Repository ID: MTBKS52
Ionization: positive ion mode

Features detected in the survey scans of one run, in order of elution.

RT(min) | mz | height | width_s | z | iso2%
15.97 | 171.154 | 1.0e1 | 3 | - | -
15.98 | 646.638 | 3.9e1 | 3 | - | -
15.98 | 609.631 | 3.0e1 | 5 | - | -
15.98 | 525.538 | 2.3e1 | 3 | - | -
15.98 | 712.674 | 1.5e1 | 12 | - | -
15.98 | 236.174 | 6.1e0 | 4 | - | -
15.99 | 182.200 | 2.5e1 | 5 | - | -
15.99 | 637.650 | 2.5e1 | 15 | - | -
15.99 | 693.720 | 1.4e1 | 9 | - | -
16.00 | 112.117 | 9.1e0 | 8 | - | -
16.00 | 100.964 | 9.1e0 | 5 | - | -
16.01 | 662.651 | 3.9e1 | 4 | - | -
16.01 | 651.668 | 2.0e1 | 9 | - | -
16.01 | 506.487 | 1.9e1 | 5 | - | -
16.01 | 598.625 | 1.9e1 | 5 | - | -
16.02 | 614.566 | 3.1e1 | 6 | - | -
16.02 | 658.638 | 2.9e1 | 4 | - | -
16.02 | 567.573 | 2.4e1 | 3 | - | -
16.02 | 733.742 | 9.1e0 | 7 | - | -
16.02 | 562.546 | 4.5e1 | 4 | - | -
16.02 | 546.522 | 2.3e1 | 5 | - | -
16.02 | 535.509 | 2.0e1 | 7 | - | -
16.02 | 612.661 | 1.9e1 | 5 | - | -
16.02 | 928.248 | 1.9e1 | 7 | - | -
16.02 | 547.520 | 1.7e1 | 5 | - | -
16.02 | 514.544 | 1.6e1 | 5 | - | -
16.02 | 136.029 | 1.4e1 | 9 | - | -
16.03 | 582.605 | 4.5e1 | 19 | - | -
16.03 | 678.679 | 3.2e1 | 5 | - | -
16.03 | 647.650 | 2.9e1 | 3 | - | -
16.03 | 672.649 | 2.2e1 | 4 | - | -
16.03 | 506.476 | 1.8e1 | 6 | - | -
16.03 | 142.993 | 1.6e1 | 14 | - | -
16.03 | 656.599 | 1.5e1 | 5 | - | -
16.03 | 102.094 | 1.5e1 | 12 | - | -
16.03 | 527.557 | 1.2e1 | 10 | - | -
16.03 | 229.145 | 1.0e1 | 5 | - | -
16.04 | 243.893 | 3.8e1 | 4 | - | -
16.04 | 664.680 | 3.6e1 | 7 | - | -
16.04 | 649.648 | 2.5e1 | 5 | - | -
16.04 | 284.926 | 2.4e1 | 5 | - | -
16.04 | 584.616 | 2.2e1 | 5 | - | -
16.04 | 528.556 | 1.9e1 | 5 | - | -
16.04 | 453.806 | 1.5e1 | 6 | - | -
16.04 | 443.347 | 1.3e1 | 8 | - | -
16.05 | 574.547 | 3.6e1 | 8 | - | -
16.05 | 674.669 | 3.4e1 | 8 | - | -
16.05 | 549.524 | 3.3e1 | 8 | - | -
16.05 | 678.695 | 2.8e1 | 6 | - | -
16.05 | 635.644 | 2.7e1 | 7 | - | -
16.05 | 551.540 | 2.6e1 | 4 | - | -
16.05 | 690.700 | 2.5e1 | 4 | - | -
16.05 | 619.610 | 2.3e1 | 6 | - | -
16.05 | 413.272 | 2.1e1 | 5 | - | -
16.05 | 140.964 | 1.9e1 | 8 | - | -
16.05 | 101.017 | 1.1e1 | 5 | - | -
16.06 | 602.578 | 4.2e1 | 9 | - | -
16.06 | 660.647 | 3.7e1 | 8 | - | -
16.06 | 534.507 | 2.8e1 | 7 | - | -
16.06 | 558.512 | 2.6e1 | 10 | - | -
16.06 | 339.351 | 2.2e1 | 4 | - | -
16.06 | 659.642 | 1.7e1 | 8 | - | -
16.06 | 115.967 | 1.5e1 | 3 | - | -
16.07 | 141.000 | 3.5e1 | 8 | - | -
16.07 | 652.693 | 3.2e1 | 4 | - | -
16.07 | 498.512 | 2.8e1 | 5 | - | -
16.07 | 583.607 | 2.8e1 | 7 | - | -
16.07 | 927.257 | 2.1e1 | 5 | - | -
16.07 | 689.667 | 1.6e1 | 5 | - | -
16.07 | 529.456 | 8.1e0 | 4 | - | -
16.07 | 101.971 | 7.2e0 | 4 | - | -
16.07 | 313.910 | 5.1e0 | 4 | - | -
16.08 | 540.561 | 4.0e1 | 5 | - | -
16.08 | 646.642 | 3.9e1 | 3 | - | -
16.08 | 660.663 | 3.8e1 | 7 | - | -
16.08 | 579.591 | 3.3e1 | 4 | - | -
16.08 | 537.517 | 2.8e1 | 5 | - | -
16.08 | 102.132 | 2.7e1 | 42 | - | -
16.08 | 496.495 | 2.3e1 | 4 | - | -
16.08 | 625.654 | 1.9e1 | 6 | - | -
16.08 | 613.636 | 1.3e1 | 4 | - | -
16.08 | 747.755 | 6.8e0 | 4 | - | -
16.08 | 607.608 | 4.0e1 | 7 | - | -
16.08 | 546.510 | 3.0e1 | 4 | - | -
16.08 | 623.630 | 2.9e1 | 4 | - | -
16.08 | 110.022 | 2.6e1 | 7 | - | -
16.09 | 508.483 | 2.7e1 | 5 | - | -
16.09 | 600.550 | 2.1e1 | 6 | - | -
16.09 | 544.486 | 1.5e1 | 6 | - | -
16.09 | 713.690 | 1.2e1 | 5 | - | -
16.10 | 621.619 | 3.5e1 | 11 | - | -
16.10 | 574.541 | 3.0e1 | 4 | - | -
16.10 | 642.593 | 2.5e1 | 5 | - | -
16.10 | 586.548 | 2.4e1 | 5 | - | -
16.10 | 686.646 | 2.3e1 | 3 | - | -
16.10 | 656.633 | 2.1e1 | 3 | - | -
16.10 | 138.980 | 1.6e1 | 4 | - | -
16.11 | 676.687 | 3.2e1 | 10 | - | -
16.11 | 223.995 | 2.9e1 | 3 | - | -
16.11 | 690.681 | 2.5e1 | 3 | - | -
16.11 | 145.964 | 2.1e1 | 3 | - | -
16.11 | 497.488 | 1.5e1 | 6 | - | -
16.11 | 113.965 | 1.4e1 | 5 | - | -
16.11 | 157.094 | 1.4e1 | 3 | - | -
16.11 | 393.301 | 8.1e0 | 4 | - | -
16.11 | 422.397 | 5.1e0 | 3 | - | -
16.12 | 628.584 | 3.2e1 | 7 | - | -
16.12 | 678.704 | 3.1e1 | 6 | - | -
16.12 | 663.671 | 2.3e1 | 6 | - | -
16.12 | 484.502 | 2.2e1 | 5 | - | -
16.12 | 573.507 | 2.0e1 | 5 | - | -
16.12 | 575.547 | 2.0e1 | 11 | - | -
16.12 | 215.136 | 1.9e1 | 4 | - | -
16.12 | 487.376 | 1.3e1 | 6 | - | -
16.12 | 456.465 | 6.1e0 | 5 | - | -
16.13 | 243.896 | 3.8e1 | 2 | - | -
16.13 | 621.628 | 3.2e1 | 6 | - | -
16.13 | 593.591 | 3.1e1 | 5 | - | -
16.13 | 110.024 | 2.2e1 | 7 | - | -
16.13 | 145.960 | 2.0e1 | 5 | - | -
16.13 | 511.510 | 1.4e1 | 2 | - | -
16.13 | 553.555 | 2.9e1 | 4 | - | -
16.13 | 629.580 | 1.8e1 | 10 | - | -
16.14 | 588.553 | 3.9e1 | 6 | - | -
16.14 | 536.536 | 3.8e1 | 4 | - | -
16.14 | 595.608 | 3.3e1 | 4 | - | -
16.14 | 512.540 | 2.8e1 | 5 | - | -
16.14 | 495.474 | 1.2e1 | 6 | - | -
16.14 | 540.452 | 1.0e1 | 5 | - | -
16.15 | 690.699 | 3.3e1 | 8 | - | -
16.15 | 600.567 | 3.0e1 | 5 | - | -
16.15 | 560.532 | 2.9e1 | 5 | - | -
16.15 | 672.638 | 2.7e1 | 9 | - | -
16.15 | 547.523 | 2.2e1 | 5 | - | -
16.15 | 101.511 | 1.5e1 | 15 | - | -
16.16 | 250.185 | 1.4e1 | 5 | - | -
16.16 | 679.712 | 1.4e1 | 4 | - | -
16.17 | 662.668 | 4.4e1 | 4 | - | -
16.17 | 522.509 | 4.2e1 | 18 | - | -
16.17 | 548.521 | 4.2e1 | 8 | - | -
16.17 | 658.624 | 2.7e1 | 3 | - | -
16.17 | 182.197 | 2.6e1 | 9 | - | -
16.17 | 715.194 | 2.2e1 | 2 | - | -
16.17 | 611.641 | 2.0e1 | 6 | - | -
16.17 | 691.691 | 1.5e1 | 5 | - | -
16.17 | 452.431 | 8.1e0 | 4 | - | -
16.18 | 510.515 | 3.3e1 | 4 | - | -
16.18 | 319.311 | 3.3e1 | 3 | - | -
16.18 | 508.496 | 2.2e1 | 4 | - | -
16.18 | 558.494 | 1.4e1 | 6 | - | -
16.18 | 170.106 | 1.2e1 | 3 | - | -
16.18 | 320.309 | 1.0e1 | 2 | - | -
16.19 | 526.541 | 3.1e1 | 3 | - | -
16.19 | 659.634 | 2.1e1 | 6 | - | -
16.19 | 747.760 | 7.5e0 | 4 | - | -
16.19 | 477.436 | 7.1e0 | 5 | - | -
16.19 | 406.340 | 2.7e1 | 12 | - | -
16.19 | 551.547 | 2.4e1 | 4 | - | -
16.19 | 754.720 | 1.0e1 | 6 | - | -
16.20 | 646.623 | 3.8e1 | 7 | - | -
16.20 | 593.597 | 3.7e1 | 7 | - | -
16.20 | 660.652 | 3.1e1 | 7 | - | -
16.20 | 217.113 | 1.4e1 | 6 | - | -
16.20 | 449.386 | 8.1e0 | 5 | - | -
16.21 | 678.690 | 3.1e1 | 6 | - | -
16.21 | 649.642 | 2.6e1 | 3 | - | -
16.21 | 688.688 | 2.1e1 | 4 | - | -
16.21 | 685.656 | 1.2e1 | 5 | - | -
16.21 | 165.992 | 1.0e1 | 8 | - | -
16.22 | 184.994 | 4.1e1 | 7 | - | -
16.22 | 652.692 | 2.9e1 | 9 | - | -
16.22 | 633.613 | 2.5e1 | 7 | - | -
16.22 | 584.613 | 1.8e1 | 5 | - | -
16.22 | 703.702 | 1.7e1 | 8 | - | -
16.22 | 229.149 | 1.2e1 | 8 | - | -
16.23 | 676.670 | 4.2e1 | 4 | - | -
16.23 | 617.583 | 2.3e1 | 4 | - | -
16.23 | 535.504 | 1.7e1 | 7 | - | -
16.23 | 643.614 | 1.6e1 | 6 | - | -
16.23 | 163.992 | 8.1e0 | 4 | - | -
16.23 | 115.968 | 6.1e0 | 6 | - | -
16.24 | 652.670 | 3.4e1 | 7 | - | -
16.24 | 742.733 | 9.1e0 | 3 | - | -
16.24 | 537.534 | 2.9e1 | 4 | - | -
16.24 | 553.554 | 2.8e1 | 3 | - | -
16.24 | 140.963 | 1.1e1 | 8 | - | -
16.25 | 662.660 | 3.5e1 | 8 | - | -
16.25 | 715.220 | 2.1e1 | 5 | - | -
16.25 | 712.667 | 1.2e1 | 4 | - | -
16.25 | 628.196 | 9.1e0 | 3 | - | -
16.25 | 487.392 | 8.1e0 | 6 | - | -
16.26 | 634.636 | 4.2e1 | 4 | - | -
16.26 | 141.002 | 3.0e1 | 7 | - | -
16.26 | 581.592 | 3.0e1 | 8 | - | -
16.26 | 549.524 | 2.7e1 | 10 | - | -
16.26 | 507.485 | 1.4e1 | 5 | - | -
16.26 | 716.205 | 9.1e0 | 4 | - | -
16.27 | 540.559 | 3.7e1 | 3 | - | -
16.27 | 536.522 | 3.6e1 | 6 | - | -
16.27 | 565.566 | 3.1e1 | 5 | - | -
16.27 | 619.613 | 2.5e1 | 3 | - | -
16.27 | 157.085 | 1.4e1 | 4 | - | -
16.27 | 492.469 | 1.3e1 | 5 | - | -
16.27 | 641.567 | 1.3e1 | 4 | - | -
16.27 | 113.022 | 1.3e1 | 8 | - | -
16.27 | 171.154 | 1.2e1 | 7 | - | -
16.27 | 726.699 | 1.1e1 | 6 | - | -
16.27 | 392.314 | 9.3e0 | 5 | - | -
16.28 | 562.548 | 3.9e1 | 7 | - | -
16.28 | 526.546 | 3.7e1 | 5 | - | -
16.28 | 671.646 | 1.8e1 | 5 | - | -
16.28 | 105.960 | 1.7e1 | 4 | - | -
16.28 | 470.484 | 1.5e1 | 10 | - | -
16.29 | 638.658 | 3.3e1 | 4 | - | -
16.29 | 223.994 | 2.4e1 | 11 | - | -
16.29 | 600.555 | 2.2e1 | 6 | - | -
16.29 | 927.255 | 1.7e1 | 6 | - | -
16.29 | 509.501 | 1.2e1 | 4 | - | -
16.29 | 407.330 | 1.1e1 | 4 | - | -
16.29 | 129.994 | 1.0e1 | 4 | - | -
16.30 | 624.646 | 3.8e1 | 6 | - | -
16.30 | 591.567 | 3.0e1 | 4 | - | -
16.30 | 687.672 | 1.6e1 | 3 | - | -
16.30 | 111.522 | 1.5e1 | 4 | - | -
16.30 | 136.027 | 1.0e1 | 5 | - | -
16.30 | 336.336 | 2.2e1 | 4 | - | -
16.30 | 570.615 | 2.1e1 | 5 | - | -
16.30 | 465.410 | 1.3e1 | 4 | - | -
16.30 | 669.613 | 1.1e1 | 4 | - | -
16.30 | 173.081 | 7.1e0 | 5 | - | -
16.30 | 740.641 | 5.1e0 | 5 | - | -
16.31 | 524.523 | 3.9e1 | 8 | - | -
16.31 | 581.577 | 3.1e1 | 6 | - | -
16.31 | 674.647 | 3.0e1 | 4 | - | -
16.31 | 635.632 | 2.8e1 | 14 | - | -
16.31 | 142.098 | 1.3e1 | 4 | - | -
16.31 | 124.086 | 9.1e0 | 8 | - | -
16.32 | 646.634 | 3.8e1 | 13 | 1 | -
16.32 | 548.521 | 3.1e1 | 3 | - | -
16.32 | 575.534 | 2.7e1 | 3 | - | -
16.32 | 510.516 | 2.7e1 | 4 | - | -
16.32 | 534.501 | 2.7e1 | 4 | - | -
16.32 | 525.525 | 2.3e1 | 5 | - | -
16.32 | 406.341 | 2.0e1 | 4 | - | -
16.32 | 656.630 | 2.0e1 | 5 | - | -
16.32 | 441.326 | 7.1e0 | 6 | - | -
16.32 | 625.537 | 7.1e0 | 3 | - | -
16.33 | 511.522 | 1.9e1 | 3 | - | -
16.33 | 631.621 | 1.9e1 | 5 | - | -
16.33 | 698.669 | 1.8e1 | 5 | - | -
16.33 | 615.569 | 1.7e1 | 4 | - | -
16.33 | 149.029 | 1.4e1 | 9 | - | -
16.33 | 555.579 | 1.4e1 | 4 | - | -
16.34 | 666.691 | 2.6e1 | 5 | - | -
16.34 | 498.506 | 2.2e1 | 6 | - | -
16.34 | 544.496 | 1.5e1 | 8 | - | -
16.34 | 478.439 | 1.1e1 | 5 | - | -
16.34 | 149.932 | 8.1e0 | 5 | - | -
16.35 | 634.642 | 4.2e1 | 6 | - | -
16.35 | 579.566 | 3.5e1 | 4 | - | -
16.35 | 182.976 | 3.5e1 | 7 | - | -
16.35 | 520.495 | 2.5e1 | 11 | - | -
16.35 | 642.600 | 2.3e1 | 5 | - | -
16.35 | 555.562 | 2.2e1 | 5 | - | -
16.35 | 145.965 | 1.9e1 | 12 | - | -
16.35 | 509.475 | 1.1e1 | 4 | - | -
16.35 | 596.616 | 4.1e1 | 3 | - | -
16.35 | 928.254 | 1.3e1 | 6 | - | -
16.36 | 652.681 | 3.2e1 | 5 | - | -
16.36 | 633.610 | 3.1e1 | 8 | - | -
16.36 | 523.506 | 2.2e1 | 7 | - | -
16.36 | 124.094 | 1.2e1 | 3 | - | -
16.36 | 147.934 | 1.0e1 | 5 | - | -
16.36 | 241.888 | 7.1e0 | 6 | - | -
16.37 | 576.560 | 4.1e1 | 4 | - | -
16.37 | 650.661 | 4.1e1 | 14 | - | -
16.37 | 602.580 | 3.2e1 | 3 | - | -
16.37 | 659.609 | 1.9e1 | 6 | - | -
16.37 | 641.588 | 1.8e1 | 2 | - | -
16.37 | 693.753 | 7.1e0 | 5 | - | -
16.38 | 619.606 | 2.9e1 | 6 | - | -
16.38 | 647.627 | 2.5e1 | 3 | - | -
16.38 | 717.689 | 1.4e1 | 5 | - | -
16.39 | 648.649 | 4.3e1 | 22 | - | -
16.39 | 664.683 | 3.1e1 | 5 | - | -
16.39 | 733.777 | 6.2e0 | 6 | - | -
16.39 | 100.962 | 4.3e0 | 4 | - | -
16.40 | 143.965 | 3.3e1 | 21 | - | -
16.40 | 630.610 | 3.1e1 | 6 | - | -
16.40 | 624.213 | 2.7e1 | 5 | - | -
16.40 | 680.711 | 2.1e1 | 6 | - | -
16.40 | 563.535 | 1.8e1 | 5 | - | -
16.40 | 110.021 | 1.4e1 | 7 | - | -
16.41 | 660.644 | 3.4e1 | 11 | - | -
16.41 | 644.615 | 2.6e1 | 9 | - | -
16.41 | 520.509 | 2.2e1 | 4 | - | -
16.41 | 667.690 | 1.5e1 | 4 | - | -
16.41 | 587.528 | 1.4e1 | 4 | - | -
16.41 | 102.099 | 1.3e1 | 4 | - | -
16.41 | 703.699 | 1.2e1 | 5 | - | -
16.41 | 613.552 | 1.0e1 | 3 | - | -
16.41 | 165.998 | 6.7e0 | 6 | - | -
16.41 | 591.566 | 3.9e1 | 3 | - | -
16.41 | 609.613 | 2.9e1 | 6 | - | -
16.41 | 669.601 | 1.4e1 | 4 | - | -
16.41 | 685.649 | 1.1e1 | 5 | - | -
16.41 | 112.520 | 1.0e1 | 8 | - | -
16.42 | 577.562 | 2.6e1 | 8 | - | -
16.42 | 704.693 | 2.1e1 | 3 | - | -
16.42 | 391.292 | 1.9e1 | 10 | - | -
16.42 | 525.516 | 1.8e1 | 5 | - | -
16.43 | 536.528 | 3.8e1 | 7 | - | -
16.43 | 639.200 | 1.8e1 | 4 | - | -
16.43 | 453.798 | 1.4e1 | 3 | - | -
16.43 | 407.331 | 1.3e1 | 4 | - | -
16.44 | 184.993 | 4.0e1 | 7 | - | -
16.44 | 551.530 | 2.5e1 | 5 | - | -
16.44 | 659.643 | 1.8e1 | 6 | - | -
16.44 | 530.485 | 1.6e1 | 6 | - | -
16.45 | 596.630 | 4.2e1 | 3 | - | -
16.45 | 607.606 | 2.9e1 | 9 | - | -
16.45 | 614.582 | 2.7e1 | 4 | - | -
16.45 | 406.334 | 2.4e1 | 7 | - | -
16.45 | 603.581 | 2.0e1 | 5 | - | -
16.45 | 573.531 | 2.0e1 | 5 | - | -
16.45 | 613.200 | 1.5e1 | 8 | - | -
16.45 | 173.084 | 1.0e1 | 6 | - | -
16.46 | 582.599 | 3.9e1 | 10 | - | -
16.46 | 677.692 | 1.6e1 | 3 | - | -
16.46 | 136.027 | 1.4e1 | 8 | - | -
16.46 | 165.998 | 6.7e0 | 6 | - | -
16.46 | 101.510 | 6.1e0 | 4 | - | -
16.46 | 581.585 | 2.9e1 | 6 | - | -
16.46 | 702.696 | 1.7e1 | 6 | - | -
16.46 | 509.501 | 1.3e1 | 8 | - | -
16.46 | 718.709 | 1.2e1 | 4 | - | -
16.47 | 678.692 | 2.5e1 | 6 | - | -
16.47 | 549.526 | 2.4e1 | 5 | - | -
16.47 | 601.556 | 2.2e1 | 2 | - | -
16.47 | 521.485 | 1.7e1 | 4 | - | -
16.47 | 625.205 | 1.6e1 | 4 | - | -
16.47 | 507.478 | 1.3e1 | 5 | - | -
16.47 | 655.596 | 1.2e1 | 4 | - | -
16.47 | 145.959 | 1.2e1 | 5 | - | -
16.48 | 610.625 | 3.9e1 | 4 | - | -
16.48 | 605.576 | 2.8e1 | 5 | - | -
16.48 | 581.602 | 2.7e1 | 8 | - | -
16.48 | 673.655 | 2.0e1 | 9 | - | -
16.48 | 532.491 | 1.5e1 | 5 | - | -
16.48 | 468.455 | 1.2e1 | 6 | - | -
16.48 | 625.562 | 1.2e1 | 4 | - | -
16.49 | 538.541 | 4.3e1 | 6 | - | -
16.49 | 596.613 | 3.5e1 | 5 | - | -
16.49 | 182.194 | 2.8e1 | 5 | - | -
16.49 | 570.610 | 1.7e1 | 6 | - | -
16.49 | 544.489 | 1.3e1 | 6 | - | -
16.49 | 516.453 | 8.1e0 | 7 | - | -
16.49 | 434.377 | 8.0e0 | 3 | - | -
16.50 | 638.651 | 3.5e1 | 5 | - | -
16.50 | 141.002 | 1.6e1 | 5 | - | -
16.50 | 507.488 | 1.5e1 | 5 | - | -
16.50 | 518.484 | 1.2e1 | 3 | - | -
16.51 | 651.666 | 2.0e1 | 5 | - | -
16.51 | 561.525 | 1.6e1 | 6 | - | -
16.51 | 679.708 | 1.4e1 | 4 | - | -
16.52 | 562.549 | 3.8e1 | 4 | - | -
16.52 | 634.642 | 3.8e1 | 5 | - | -
16.52 | 565.552 | 3.1e1 | 4 | - | -
16.52 | 621.632 | 2.4e1 | 8 | - | -
16.52 | 642.606 | 2.1e1 | 8 | - | -
16.52 | 217.119 | 1.9e1 | 4 | - | -
16.52 | 645.620 | 1.9e1 | 5 | - | -
16.52 | 157.089 | 9.1e0 | 9 | - | -
16.52 | 149.938 | 8.8e0 | 4 | - | -
16.52 | 273.172 | 3.4e1 | 9 | - | -
16.52 | 616.591 | 3.1e1 | 5 | - | -
16.52 | 624.656 | 3.1e1 | 8 | - | -
16.52 | 664.669 | 2.6e1 | 5 | - | -
16.52 | 324.337 | 2.5e1 | 3 | - | -
16.52 | 702.693 | 2.3e1 | 6 | - | -
16.52 | 629.586 | 1.9e1 | 9 | - | -
16.52 | 659.628 | 1.5e1 | 5 | - | -
16.53 | 554.571 | 3.9e1 | 5 | - | -
16.53 | 540.556 | 3.3e1 | 6 | - | -
16.53 | 524.528 | 2.8e1 | 3 | - | -
16.53 | 102.096 | 2.1e1 | 4 | - | -
16.53 | 215.131 | 2.0e1 | 3 | - | -
16.53 | 633.624 | 1.8e1 | 5 | - | -
16.54 | 590.569 | 4.1e1 | 6 | - | -
16.54 | 588.552 | 3.2e1 | 5 | - | -
16.54 | 635.630 | 3.0e1 | 4 | - | -
16.54 | 619.597 | 2.7e1 | 4 | - | -
16.54 | 607.599 | 2.6e1 | 7 | - | -
16.54 | 609.634 | 2.3e1 | 4 | - | -
16.54 | 559.502 | 1.7e1 | 4 | - | -
16.54 | 499.514 | 1.2e1 | 4 | - | -
16.55 | 576.559 | 4.2e1 | 23 | - | -
16.55 | 595.596 | 4.0e1 | 11 | - | -
16.55 | 628.594 | 2.6e1 | 5 | - | -
16.56 | 582.604 | 3.7e1 | 3 | - | -
